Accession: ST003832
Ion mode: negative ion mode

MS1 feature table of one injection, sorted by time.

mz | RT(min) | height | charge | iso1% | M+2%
482.255 | 2.21 | 5.6e4 | - | - | -
448.308 | 2.21 | 5.3e4 | 1 | 42 | -
437.112 | 2.21 | 4.7e4 | - | - | -
177.092 | 2.21 | 4.6e4 | - | - | -
349.203 | 2.25 | 3.0e5 | - | - | -
345.172 | 2.25 | 1.0e5 | - | - | -
423.084 | 2.25 | 4.8e4 | - | - | -
379.177 | 2.25 | 4.3e4 | - | - | -
404.089 | 2.31 | 2.7e5 | - | - | -
350.206 | 2.31 | 6.7e4 | - | - | -
276.012 | 2.31 | 6.0e4 | - | - | -
833.164 | 2.31 | 4.5e4 | - | - | -
420.084 | 2.33 | 3.7e5 | - | - | -
291.161 | 2.33 | 2.1e5 | 1 | 24 | -
214.145 | 2.34 | 7.7e4 | - | - | -
183.030 | 2.34 | 4.6e4 | - | - | -
351.219 | 2.35 | 2.0e5 | - | - | -
849.163 | 2.36 | 6.9e4 | 1 | 34 | -
526.166 | 2.36 | 4.0e4 | - | - | -
365.198 | 2.44 | 1.5e5 | - | - | -
163.077 | 2.44 | 4.8e4 | - | - | -
305.140 | 2.44 | 4.7e4 | - | - | -
258.921 | 2.46 | 8.9e4 | - | - | -
129.056 | 2.46 | 1.7e5 | - | - | -
157.087 | 2.46 | 7.1e4 | - | - | -
352.222 | 2.46 | 4.1e4 | - | - | -
317.052 | 2.49 | 6.5e4 | - | - | -
381.193 | 2.49 | 4.8e4 | - | - | -
587.092 | 2.51 | 2.3e5 | - | - | -
486.124 | 2.51 | 8.4e4 | - | - | -
555.067 | 2.51 | 4.9e4 | - | - | -
927.193 | 2.51 | 1.0e5 | - | - | -
911.198 | 2.51 | 1.0e5 | - | - | -
172.992 | 2.51 | 4.8e4 | - | - | -
989.231 | 2.54 | 1.5e5 | - | - | -
137.025 | 2.54 | 5.6e4 | - | - | -
910.201 | 2.54 | 4.7e4 | - | - | -
505.099 | 2.58 | 8.7e4 | - | - | -
192.067 | 2.59 | 2.1e5 | - | - | -
149.001 | 2.59 | 7.4e4 | - | - | -
198.955 | 2.61 | 8.9e4 | - | - | -
541.051 | 2.63 | 4.0e4 | - | - | -
89.025 | 2.64 | 5.8e5 | - | - | -
272.041 | 2.64 | 2.6e5 | 1 | 14 | -
519.069 | 2.64 | 2.4e5 | - | - | -
586.096 | 2.64 | 1.3e5 | - | - | -
988.234 | 2.64 | 9.2e4 | - | - | -
483.081 | 2.64 | 7.5e4 | - | - | -
536.096 | 2.64 | 7.1e4 | - | - | -
588.095 | 2.64 | 5.7e4 | - | - | -
567.100 | 2.64 | 5.1e4 | - | - | -
926.195 | 2.64 | 4.6e4 | - | - | -
159.030 | 2.64 | 4.3e4 | - | - | -
433.081 | 2.67 | 9.2e4 | 1 | 23 | -
990.234 | 2.67 | 6.5e4 | - | - | -
155.083 | 2.67 | 5.9e4 | - | - | -
508.117 | 2.67 | 4.0e4 | - | - | -
466.089 | 2.69 | 2.1e5 | - | - | -
260.029 | 2.69 | 2.0e5 | 1 | 9 | -
367.214 | 2.69 | 7.4e4 | - | - | -
509.113 | 2.69 | 6.8e4 | - | - | -
483.088 | 2.69 | 5.4e4 | - | - | -
448.079 | 2.69 | 5.2e4 | - | - | -
307.156 | 2.69 | 5.8e4 | - | - | -
145.034 | 2.72 | 7.5e4 | - | - | -
260.530 | 2.72 | 6.7e4 | 2 | 27 | -
520.073 | 2.72 | 6.6e4 | - | - | -
232.047 | 2.72 | 4.4e4 | - | - | -
204.052 | 2.74 | 5.1e5 | - | - | -
468.089 | 2.74 | 1.5e5 | - | - | -
254.698 | 2.74 | 6.2e4 | - | - | -
473.073 | 2.74 | 6.2e4 | - | - | -
102.020 | 2.74 | 5.8e4 | - | - | -
395.101 | 2.77 | 1.9e5 | - | - | -
577.124 | 2.79 | 5.5e4 | - | - | -
453.094 | 2.79 | 1.3e5 | - | - | -
957.206 | 2.79 | 8.4e4 | 1 | 34 | -
125.036 | 2.79 | 7.3e4 | - | - | -
956.209 | 2.79 | 4.8e4 | - | - | -
449.075 | 2.81 | 2.0e5 | 1 | 17 | -
101.061 | 2.82 | 1.9e5 | - | - | -
190.055 | 2.82 | 1.2e5 | - | - | -
186.041 | 2.82 | 6.3e4 | - | - | -
122.033 | 2.84 | 4.5e4 | - | - | -
309.010 | 2.86 | 1.3e5 | - | - | -
288.055 | 2.87 | 4.2e4 | - | - | -
121.030 | 2.89 | 5.5e5 | - | - | -
929.208 | 2.89 | 1.4e5 | 1 | 32 | -
143.035 | 2.89 | 1.1e5 | - | - | -
157.015 | 2.89 | 7.0e4 | - | - | -
527.069 | 2.91 | 4.4e4 | - | - | -
419.065 | 2.92 | 5.1e5 | 1 | 20 | -
390.074 | 2.92 | 1.5e5 | - | - | -
418.068 | 2.92 | 1.4e5 | - | - | -
418.081 | 2.92 | 1.2e5 | 1 | 16 | -
897.182 | 2.92 | 1.1e5 | 1 | 32 | -
928.211 | 2.92 | 7.5e4 | - | - | -
869.188 | 2.92 | 6.4e4 | - | - | -
896.185 | 2.92 | 5.6e4 | - | - | -
445.079 | 2.92 | 5.1e4 | - | - | -
417.084 | 2.92 | 5.0e4 | - | - | -
386.987 | 2.92 | 4.1e4 | - | - | -
975.215 | 2.92 | 4.0e4 | - | - | -
174.041 | 2.95 | 1.4e5 | - | - | -
162.049 | 2.95 | 5.4e4 | - | - | -
131.035 | 3.00 | 2.5e5 | - | - | -
353.050 | 3.00 | 2.1e5 | 1 | 20 | -
367.089 | 3.00 | 1.1e5 | 1 | 17 | -
425.101 | 3.00 | 9.6e4 | - | - | -
123.902 | 3.00 | 8.9e4 | - | - | -
439.091 | 3.00 | 8.2e4 | - | - | -
172.958 | 3.00 | 8.1e4 | - | - | -
915.192 | 3.00 | 5.8e4 | - | - | -
186.114 | 3.00 | 5.2e4 | - | - | -
105.936 | 3.00 | 4.7e4 | - | - | -
196.062 | 3.02 | 1.3e5 | - | - | -
231.032 | 3.02 | 5.2e4 | - | - | -
392.073 | 3.05 | 8.6e4 | - | - | -
114.936 | 3.05 | 8.2e4 | - | - | -
435.060 | 3.07 | 2.4e5 | - | - | -
130.931 | 3.07 | 1.5e5 | - | - | -
132.930 | 3.07 | 7.2e4 | - | - | -
186.017 | 3.07 | 4.2e4 | - | - | -
187.025 | 3.10 | 3.9e5 | - | - | -
257.031 | 3.12 | 4.6e4 | - | - | -
565.124 | 3.12 | 2.8e5 | 1 | 21 | -
379.053 | 3.12 | 1.2e5 | - | - | -
434.063 | 3.12 | 7.2e4 | - | - | -
239.076 | 3.12 | 4.2e4 | - | - | -
176.039 | 3.17 | 6.8e4 | - | - | -
306.089 | 3.17 | 6.4e4 | - | - | -
175.042 | 3.17 | 5.2e4 | - | - | -
238.073 | 3.19 | 3.4e5 | - | - | -
244.047 | 3.19 | 2.2e5 | - | - | -
564.127 | 3.19 | 5.9e4 | - | - | -
307.085 | 3.20 | 2.6e5 | 1 | 11 | -
365.037 | 3.20 | 1.2e5 | 1 | 8 | -
162.013 | 3.20 | 1.2e5 | - | - | -
253.020 | 3.20 | 1.1e5 | - | - | -
136.033 | 3.20 | 9.9e4 | - | - | -
235.046 | 3.20 | 5.9e4 | - | - | -
293.069 | 3.20 | 5.2e4 | - | - | -
182.046 | 3.22 | 6.4e4 | - | - | -
390.086 | 3.22 | 4.6e4 | - | - | -
378.074 | 3.24 | 2.2e5 | - | - | -
336.083 | 3.24 | 8.3e4 | - | - | -
146.018 | 3.25 | 4.9e5 | - | - | -
188.021 | 3.27 | 1.5e5 | - | - | -
121.041 | 3.27 | 5.6e4 | - | - | -
153.067 | 3.27 | 5.5e4 | - | - | -
154.015 | 3.27 | 5.4e4 | - | - | -
135.057 | 3.27 | 4.5e4 | - | - | -
168.031 | 3.27 | 4.3e4 | - | - | -
207.051 | 3.27 | 4.0e4 | - | - | -
269.031 | 3.30 | 1.7e5 | 1 | 13 | -
119.035 | 3.30 | 1.6e5 | - | - | -
334.084 | 3.30 | 1.5e5 | - | - | -
220.047 | 3.30 | 9.7e4 | - | - | -
147.019 | 3.30 | 9.4e4 | - | - | -
168.067 | 3.30 | 8.6e4 | - | - | -
111.056 | 3.30 | 5.4e4 | - | - | -
159.067 | 3.30 | 4.1e4 | - | - | -
202.036 | 3.30 | 4.1e4 | - | - | -
127.004 | 3.32 | 4.5e5 | 1 | 6 | -
203.037 | 3.32 | 6.6e4 | - | - | -
169.015 | 3.32 | 4.4e4 | - | - | -
406.069 | 3.34 | 1.9e5 | - | - | -
426.062 | 3.34 | 4.0e4 | - | - | -
85.030 | 3.35 | 5.1e5 | - | - | -
202.012 | 3.35 | 3.9e5 | - | - | -
87.045 | 3.35 | 1.3e5 | - | - | -
123.057 | 3.35 | 7.9e4 | - | - | -
749.145 | 3.35 | 7.3e4 | - | - | -
159.030 | 3.35 | 5.1e4 | - | - | -
144.968 | 3.35 | 4.7e4 | - | - | -
258.062 | 3.38 | 1.3e5 | - | - | -
189.005 | 3.38 | 8.5e4 | - | - | -
459.063 | 3.38 | 6.8e4 | - | - | -
101.025 | 3.40 | 5.0e5 | - | - | -
229.036 | 3.40 | 6.4e4 | - | - | -
145.060 | 3.40 | 4.6e4 | - | - | -
425.058 | 3.43 | 2.7e5 | - | - | -
212.057 | 3.43 | 1.7e5 | - | - | -
228.052 | 3.43 | 1.5e5 | - | - | -
320.068 | 3.43 | 6.6e4 | - | - | -
205.025 | 3.43 | 5.6e4 | - | - | -
145.008 | 3.45 | 5.4e4 | - | - | -
394.105 | 3.47 | 5.9e4 | - | - | -
359.044 | 3.47 | 4.4e4 | - | - | -
398.091 | 3.47 | 4.0e4 | - | - | -
349.059 | 3.48 | 4.2e5 | 1 | 15 | -
321.064 | 3.48 | 2.4e5 | 1 | 12 | -
348.063 | 3.48 | 1.1e5 | - | - | -
268.047 | 3.48 | 1.0e5 | - | - | -
316.068 | 3.48 | 6.7e4 | 1 | 12 | -
131.024 | 3.48 | 6.1e4 | - | - | -
101.025 | 3.50 | 5.1e5 | - | - | -
385.064 | 3.50 | 1.3e5 | 1 | 13 | -
436.092 | 3.50 | 7.7e4 | - | - | -
203.003 | 3.50 | 6.8e4 | - | - | -
